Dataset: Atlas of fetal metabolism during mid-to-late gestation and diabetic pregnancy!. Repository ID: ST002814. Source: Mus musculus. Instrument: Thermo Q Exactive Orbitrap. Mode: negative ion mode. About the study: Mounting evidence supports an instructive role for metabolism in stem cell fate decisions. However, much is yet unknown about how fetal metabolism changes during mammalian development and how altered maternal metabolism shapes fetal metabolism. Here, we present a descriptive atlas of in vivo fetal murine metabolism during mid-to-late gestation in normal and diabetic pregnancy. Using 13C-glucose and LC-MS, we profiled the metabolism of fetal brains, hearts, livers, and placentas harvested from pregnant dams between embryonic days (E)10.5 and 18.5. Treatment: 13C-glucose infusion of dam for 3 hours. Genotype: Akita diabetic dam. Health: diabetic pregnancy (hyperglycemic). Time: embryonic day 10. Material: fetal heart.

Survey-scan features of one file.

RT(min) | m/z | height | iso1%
5.07 | 425.107 | 2.0e4 | -
5.11 | 199.045 | 4.4e5 | -
5.11 | 199.070 | 2.5e5 | 12
5.11 | 137.034 | 2.4e5 | -
5.11 | 199.017 | 1.9e5 | -
5.11 | 199.063 | 1.7e5 | -
5.11 | 136.039 | 5.8e4 | -
5.11 | 326.948 | 4.1e4 | -
5.11 | 352.045 | 3.8e4 | -
5.11 | 738.185 | 3.7e4 | -
5.11 | 727.245 | 3.6e4 | -
5.11 | 215.836 | 3.2e4 | -
5.11 | 182.946 | 3.2e4 | -
5.11 | 393.079 | 2.8e4 | -
5.11 | 116.905 | 2.5e4 | -
5.11 | 102.062 | 2.4e4 | -
5.11 | 167.033 | 2.4e4 | -
5.11 | 404.165 | 2.0e4 | -
5.11 | 248.078 | 1.8e4 | -
5.11 | 166.064 | 1.8e4 | -
5.17 | 199.004 | 4.4e5 | -
5.17 | 199.024 | 2.4e5 | -
5.17 | 199.055 | 2.1e5 | -
5.17 | 199.015 | 1.9e5 | -
5.17 | 716.203 | 1.5e5 | -
5.17 | 199.075 | 1.3e5 | -
5.17 | 229.106 | 6.7e4 | -
5.17 | 537.086 | 6.0e4 | 35
5.17 | 399.189 | 4.5e4 | -
5.17 | 938.228 | 3.8e4 | -
5.17 | 182.980 | 3.1e4 | -
5.17 | 161.007 | 2.5e4 | -
5.17 | 399.996 | 1.8e4 | -
5.17 | 121.018 | 1.7e4 | -
5.22 | 80.973 | 2.6e5 | -
5.22 | 325.035 | 2.5e5 | 13
5.22 | 477.057 | 1.4e5 | 17
5.22 | 115.002 | 1.1e5 | -
5.22 | 78.957 | 8.9e4 | -
5.22 | 203.029 | 7.8e4 | -
5.22 | 425.077 | 7.6e4 | -
5.22 | 99.771 | 7.1e4 | -
5.22 | 810.212 | 5.2e4 | -
5.22 | 199.260 | 3.4e4 | -
5.22 | 106.942 | 2.7e4 | -
5.22 | 338.046 | 2.7e4 | -
5.22 | 278.069 | 2.7e4 | -
5.22 | 224.081 | 2.6e4 | -
5.22 | 412.119 | 2.1e4 | -
5.22 | 126.054 | 1.7e4 | -
5.27 | 199.066 | 4.5e5 | 6
5.27 | 599.124 | 1.9e5 | 19
5.27 | 259.129 | 1.7e5 | -
5.27 | 399.059 | 1.5e5 | -
5.27 | 199.051 | 1.4e5 | -
5.27 | 399.170 | 1.4e5 | 13
5.27 | 637.079 | 5.8e4 | -
5.27 | 459.047 | 5.1e4 | -
5.27 | 399.123 | 4.4e4 | -
5.27 | 370.064 | 3.1e4 | -
5.27 | 198.811 | 2.9e4 | -
5.27 | 154.049 | 2.5e4 | -
5.27 | 271.063 | 2.0e4 | -
5.27 | 302.014 | 1.9e4 | -
5.27 | 297.151 | 1.7e4 | -
5.27 | 361.052 | 1.7e4 | -
5.27 | 246.961 | 1.5e4 | -
5.32 | 199.007 | 3.7e5 | -
5.32 | 407.066 | 3.3e5 | -
5.32 | 610.167 | 2.4e5 | -
5.32 | 199.049 | 2.0e5 | -
5.32 | 821.151 | 1.3e5 | 27
5.32 | 643.088 | 9.4e4 | -
5.32 | 182.937 | 8.5e4 | -
5.32 | 388.117 | 8.1e4 | 19
5.32 | 422.066 | 8.1e4 | 27
5.32 | 399.132 | 6.5e4 | -
5.32 | 132.101 | 5.4e4 | -
5.32 | 317.017 | 2.7e4 | -
5.32 | 354.069 | 2.7e4 | -
5.32 | 339.049 | 2.6e4 | -
5.32 | 222.021 | 2.4e4 | -
5.32 | 296.258 | 2.1e4 | -
5.32 | 429.091 | 2.0e4 | -
5.32 | 188.063 | 1.9e4 | -
5.32 | 70.242 | 1.9e4 | -
5.32 | 88.002 | 1.8e4 | -
5.32 | 403.089 | 1.4e4 | -
5.37 | 199.026 | 5.2e5 | -
5.37 | 399.053 | 2.0e5 | -
5.37 | 199.021 | 1.4e5 | -
5.37 | 146.080 | 9.5e4 | -
5.37 | 406.070 | 9.4e4 | -
5.37 | 569.161 | 6.0e4 | -
5.37 | 297.013 | 4.6e4 | -
5.37 | 437.037 | 4.5e4 | -
5.37 | 184.951 | 3.1e4 | -
5.37 | 105.054 | 2.9e4 | -
5.37 | 461.116 | 2.6e4 | -
5.37 | 79.965 | 2.5e4 | -
5.37 | 821.255 | 2.2e4 | -
5.37 | 116.077 | 2.2e4 | -
5.37 | 172.990 | 2.2e4 | -
5.37 | 837.118 | 2.1e4 | -
5.43 | 199.028 | 4.8e5 | -
5.43 | 163.059 | 4.0e5 | 7
5.43 | 199.110 | 2.5e5 | -
5.43 | 122.974 | 1.5e5 | -
5.43 | 185.963 | 1.4e5 | -
5.43 | 199.058 | 1.2e5 | -
5.43 | 398.996 | 1.2e5 | -
5.43 | 383.045 | 9.3e4 | -
5.43 | 293.113 | 8.8e4 | -
5.43 | 198.964 | 8.3e4 | -
5.43 | 323.019 | 8.2e4 | -
5.43 | 399.291 | 8.1e4 | -
5.43 | 607.110 | 7.2e4 | -
5.43 | 843.132 | 6.2e4 | -
5.43 | 183.028 | 5.3e4 | -
5.43 | 99.007 | 4.3e4 | -
5.43 | 324.051 | 3.9e4 | -
5.43 | 280.067 | 3.8e4 | -
5.43 | 613.151 | 3.7e4 | -
5.43 | 224.036 | 3.4e4 | -
5.43 | 116.103 | 3.2e4 | -
5.43 | 210.076 | 2.8e4 | -
5.43 | 829.137 | 2.7e4 | -
5.43 | 854.175 | 2.4e4 | -
5.43 | 606.113 | 2.3e4 | -
5.43 | 865.115 | 2.2e4 | -
5.43 | 191.047 | 2.2e4 | -
5.43 | 357.069 | 2.1e4 | -
5.43 | 236.172 | 1.6e4 | -
5.48 | 124.006 | 2.0e5 | -
5.48 | 576.160 | 1.7e5 | -
5.48 | 633.173 | 1.7e5 | -
5.48 | 832.194 | 7.2e4 | 42
5.48 | 503.053 | 6.5e4 | -
5.48 | 408.070 | 6.1e4 | -
5.48 | 242.077 | 5.4e4 | -
5.48 | 611.171 | 5.4e4 | -
5.48 | 236.992 | 4.8e4 | -
5.48 | 680.182 | 3.9e4 | -
5.48 | 497.057 | 2.5e4 | -
5.48 | 109.004 | 2.5e4 | -
5.48 | 164.953 | 2.3e4 | -
5.48 | 371.040 | 2.2e4 | -
5.48 | 163.075 | 1.9e4 | -
5.53 | 225.033 | 1.2e5 | -
5.53 | 298.961 | 1.1e5 | -
5.53 | 398.865 | 4.7e4 | -
5.53 | 363.104 | 4.0e4 | -
5.53 | 629.093 | 3.7e4 | -
5.53 | 286.187 | 2.7e4 | -
5.53 | 166.021 | 2.1e4 | -
5.58 | 410.123 | 4.8e5 | 14
5.58 | 221.018 | 4.3e5 | -
5.58 | 199.069 | 2.5e5 | -
5.58 | 187.059 | 1.8e5 | -
5.58 | 217.106 | 6.8e4 | -
5.58 | 254.570 | 5.9e4 | -
5.58 | 116.066 | 5.7e4 | -
5.58 | 116.085 | 5.2e4 | -
5.58 | 510.148 | 4.5e4 | -
5.58 | 254.994 | 3.5e4 | -
5.58 | 798.186 | 3.1e4 | -
5.58 | 329.086 | 2.9e4 | -
5.58 | 387.105 | 2.7e4 | -
5.58 | 635.179 | 1.7e4 | -
5.63 | 485.280 | 4.1e5 | -
5.63 | 353.039 | 1.3e5 | -
5.63 | 115.002 | 1.1e5 | -
5.63 | 547.280 | 1.1e5 | -
5.63 | 265.008 | 9.6e4 | -
5.63 | 182.935 | 8.9e4 | -
5.63 | 443.044 | 8.6e4 | -
5.63 | 303.010 | 8.4e4 | -
5.63 | 116.056 | 8.0e4 | -
5.63 | 182.987 | 7.9e4 | -
5.63 | 632.148 | 5.8e4 | -
5.63 | 339.198 | 4.0e4 | -
5.63 | 121.014 | 3.5e4 | -
5.63 | 184.932 | 3.0e4 | -
5.63 | 393.115 | 2.8e4 | -
5.63 | 621.210 | 2.7e4 | -
5.63 | 297.242 | 2.3e4 | -
5.63 | 170.081 | 2.1e4 | -
5.63 | 212.091 | 2.0e4 | -
5.63 | 155.070 | 1.9e4 | -
5.68 | 632.170 | 3.8e5 | -
5.68 | 243.061 | 3.0e5 | 13
5.68 | 198.961 | 1.3e5 | -
5.68 | 349.089 | 1.2e5 | -
5.68 | 150.040 | 1.1e5 | -
5.68 | 261.011 | 5.4e4 | -
5.68 | 480.111 | 4.9e4 | -
5.68 | 577.164 | 4.5e4 | -
5.68 | 128.070 | 4.0e4 | -
5.68 | 116.036 | 2.9e4 | -
5.68 | 117.067 | 2.8e4 | -
5.68 | 377.083 | 2.7e4 | -
5.68 | 432.105 | 2.2e4 | -
5.73 | 443.105 | 2.6e5 | 14
5.73 | 420.126 | 1.8e5 | 15
5.73 | 379.099 | 8.3e4 | -
5.73 | 182.954 | 8.0e4 | -
5.73 | 388.079 | 6.8e4 | -
5.73 | 436.131 | 5.9e4 | -
5.73 | 76.968 | 5.2e4 | -
5.73 | 375.021 | 5.2e4 | -
5.73 | 90.970 | 4.7e4 | -
5.73 | 373.100 | 4.6e4 | -
5.73 | 437.167 | 4.3e4 | -
5.73 | 598.142 | 3.8e4 | -
5.73 | 438.137 | 3.4e4 | -
5.73 | 422.141 | 3.0e4 | -
5.73 | 556.134 | 2.9e4 | -
5.73 | 570.164 | 2.8e4 | -
5.73 | 377.140 | 2.5e4 | -
5.73 | 459.173 | 2.2e4 | -
5.73 | 246.960 | 2.0e4 | -
5.73 | 274.129 | 1.9e4 | -
5.79 | 373.001 | 2.0e5 | -
5.79 | 233.076 | 1.7e5 | 16
5.79 | 152.533 | 1.2e5 | -
5.79 | 189.075 | 1.2e5 | -
5.79 | 143.044 | 9.0e4 | -
5.79 | 127.075 | 5.4e4 | -
5.79 | 244.963 | 5.2e4 | -
5.79 | 634.176 | 4.7e4 | -
5.79 | 267.050 | 4.7e4 | -
5.79 | 157.024 | 4.5e4 | -
5.79 | 125.095 | 3.2e4 | -
5.79 | 425.103 | 2.9e4 | -
5.79 | 365.120 | 2.4e4 | -
5.79 | 380.987 | 2.3e4 | -
5.79 | 351.069 | 2.2e4 | -
5.79 | 121.023 | 2.1e4 | -
5.84 | 173.055 | 1.2e5 | -
5.84 | 155.010 | 9.7e4 | -
5.84 | 93.043 | 9.2e4 | -
5.84 | 296.072 | 9.0e4 | -
5.84 | 294.992 | 7.8e4 | -
5.84 | 206.045 | 7.3e4 | -
5.84 | 165.075 | 7.1e4 | -
5.84 | 356.090 | 6.2e4 | -
5.84 | 398.098 | 6.1e4 | -
5.84 | 114.041 | 5.9e4 | -
5.84 | 279.097 | 4.4e4 | -
5.84 | 364.082 | 4.3e4 | -
5.84 | 387.079 | 4.2e4 | -
5.84 | 193.034 | 4.1e4 | -
5.84 | 151.024 | 3.8e4 | -
5.84 | 174.976 | 3.1e4 | -
5.84 | 630.174 | 2.7e4 | -
5.84 | 247.117 | 2.5e4 | -
5.84 | 139.997 | 2.1e4 | -
5.84 | 230.009 | 2.1e4 | -
5.84 | 94.991 | 2.0e4 | -
5.84 | 587.203 | 2.0e4 | -
5.84 | 138.029 | 1.9e4 | -
5.84 | 182.019 | 1.7e4 | -
5.84 | 240.086 | 1.6e4 | -
5.84 | 166.078 | 1.6e4 | -
5.84 | 113.034 | 1.6e4 | -
5.84 | 197.080 | 1.4e4 | -
5.89 | 485.280 | 4.2e5 | 32
5.89 | 124.006 | 3.8e5 | -
5.89 | 177.039 | 1.4e5 | -
5.89 | 374.101 | 1.0e5 | 18
5.89 | 402.091 | 9.7e4 | -
5.89 | 502.120 | 9.3e4 | -
5.89 | 140.070 | 8.5e4 | -
5.89 | 215.054 | 8.2e4 | -
5.89 | 175.071 | 6.2e4 | -
5.89 | 171.076 | 4.6e4 | -
5.89 | 283.077 | 3.2e4 | -
5.89 | 312.101 | 2.9e4 | -
5.89 | 245.065 | 2.8e4 | -
5.89 | 208.027 | 2.5e4 | -
5.89 | 297.151 | 2.5e4 | -
5.89 | 218.021 | 2.4e4 | -
5.89 | 115.051 | 2.0e4 | -
5.89 | 293.996 | 2.0e4 | -
5.89 | 310.128 | 1.8e4 | -
5.89 | 174.039 | 1.7e4 | -
5.89 | 208.060 | 1.7e4 | -
5.89 | 261.097 | 1.6e4 | -
5.94 | 168.076 | 9.3e4 | -
5.94 | 187.107 | 9.2e4 | -
5.94 | 212.022 | 7.5e4 | -
5.94 | 152.020 | 6.8e4 | -
5.94 | 250.035 | 6.7e4 | -
5.94 | 258.181 | 6.3e4 | -
5.94 | 192.086 | 5.8e4 | -
5.94 | 193.049 | 4.8e4 | -
5.94 | 152.000 | 4.7e4 | -
5.94 | 784.146 | 4.6e4 | -
5.94 | 139.005 | 3.2e4 | -
5.94 | 116.927 | 2.6e4 | -
5.94 | 200.022 | 2.5e4 | -
5.94 | 414.150 | 2.4e4 | -
5.94 | 180.092 | 2.3e4 | -
5.94 | 202.071 | 2.2e4 | -
5.94 | 277.128 | 2.1e4 | -
5.94 | 302.134 | 2.1e4 | -
5.94 | 317.110 | 2.0e4 | -
5.94 | 206.031 | 1.9e4 | -
5.94 | 215.046 | 1.7e4 | -
5.94 | 196.060 | 1.3e4 | -
6.00 | 105.018 | 4.1e5 | 5
6.00 | 391.153 | 3.6e5 | 17
6.00 | 170.995 | 3.3e5 | 19
6.00 | 132.028 | 3.1e5 | 6
6.00 | 383.120 | 2.3e5 | 19
6.00 | 282.083 | 6.6e4 | -
6.00 | 182.937 | 6.4e4 | -
6.00 | 300.038 | 5.6e4 | -
6.00 | 114.069 | 5.3e4 | -
6.00 | 405.102 | 4.7e4 | -
6.00 | 122.966 | 3.6e4 | -
6.00 | 594.207 | 3.6e4 | -
6.00 | 192.050 | 2.8e4 | -
6.00 | 309.098 | 2.6e4 | -
6.00 | 173.019 | 2.5e4 | -
6.00 | 249.060 | 2.3e4 | -
6.00 | 308.056 | 2.2e4 | -
6.00 | 195.028 | 2.1e4 | -
6.00 | 204.086 | 2.0e4 | -
6.00 | 226.070 | 2.0e4 | -
6.00 | 167.011 | 1.8e4 | -
6.00 | 300.024 | 1.7e4 | -
6.00 | 108.028 | 1.6e4 | -
6.05 | 179.033 | 4.0e5 | 13
6.05 | 202.047 | 3.4e5 | 9
6.05 | 151.059 | 3.3e5 | 8
6.05 | 128.008 | 2.6e5 | -
6.05 | 143.033 | 1.2e5 | -
6.05 | 137.985 | 1.1e5 | -
6.05 | 413.134 | 7.4e4 | -
6.05 | 352.063 | 7.4e4 | -
6.05 | 155.019 | 6.9e4 | -
6.05 | 242.039 | 6.5e4 | -
6.05 | 205.081 | 5.2e4 | -
6.05 | 95.978 | 5.0e4 | -
6.05 | 354.030 | 4.9e4 | -
6.05 | 215.102 | 4.8e4 | -
6.05 | 172.956 | 4.4e4 | -
6.05 | 420.142 | 4.1e4 | -
6.05 | 135.022 | 3.8e4 | -
6.05 | 169.049 | 3.8e4 | -
6.05 | 245.102 | 3.5e4 | -
6.05 | 154.013 | 3.3e4 | -
6.05 | 334.990 | 3.1e4 | -
6.05 | 399.094 | 2.9e4 | -
6.05 | 362.134 | 2.8e4 | -
6.05 | 208.081 | 2.6e4 | -
6.05 | 316.979 | 2.3e4 | -
6.05 | 174.076 | 2.3e4 | -
6.05 | 253.018 | 2.0e4 | -
6.05 | 211.082 | 1.8e4 | -
6.05 | 198.953 | 1.7e4 | -
6.10 | 215.091 | 1.4e5 | -
6.10 | 295.083 | 6.7e4 | -
6.10 | 154.024 | 5.4e4 | -
6.10 | 145.060 | 4.0e4 | -
6.10 | 201.086 | 3.4e4 | -
6.10 | 141.065 | 3.3e4 | -
6.10 | 211.038 | 3.3e4 | -
6.10 | 544.224 | 2.8e4 | -
6.10 | 163.038 | 2.7e4 | -
6.10 | 401.155 | 1.7e4 | -
6.10 | 259.118 | 1.7e4 | -
6.10 | 202.082 | 1.6e4 | -
6.15 | 341.170 | 2.1e5 | 18
6.15 | 131.044 | 8.4e4 | -
6.15 | 88.039 | 8.2e4 | -
6.15 | 436.120 | 7.2e4 | -
6.15 | 552.257 | 3.4e4 | -
6.15 | 159.076 | 2.9e4 | -
6.15 | 141.090 | 2.4e4 | -
6.15 | 304.079 | 2.4e4 | -
6.15 | 361.173 | 2.3e4 | -
6.15 | 160.060 | 1.9e4 | -
6.15 | 122.023 | 1.8e4 | -
6.15 | 270.064 | 1.7e4 | -
6.15 | 346.160 | 1.6e4 | -
6.21 | 417.150 | 1.8e5 | 20
6.21 | 252.108 | 1.6e5 | -
6.21 | 277.085 | 1.5e5 | -
6.21 | 120.065 | 9.9e4 | -
6.21 | 185.080 | 9.4e4 | -
6.21 | 193.070 | 8.4e4 | -
6.21 | 141.015 | 6.7e4 | -
6.21 | 323.097 | 6.7e4 | -
6.21 | 339.190 | 6.2e4 | -
6.21 | 363.152 | 5.6e4 | -
6.21 | 241.093 | 5.1e4 | -
6.21 | 365.093 | 3.8e4 | -
6.21 | 263.112 | 3.8e4 | -
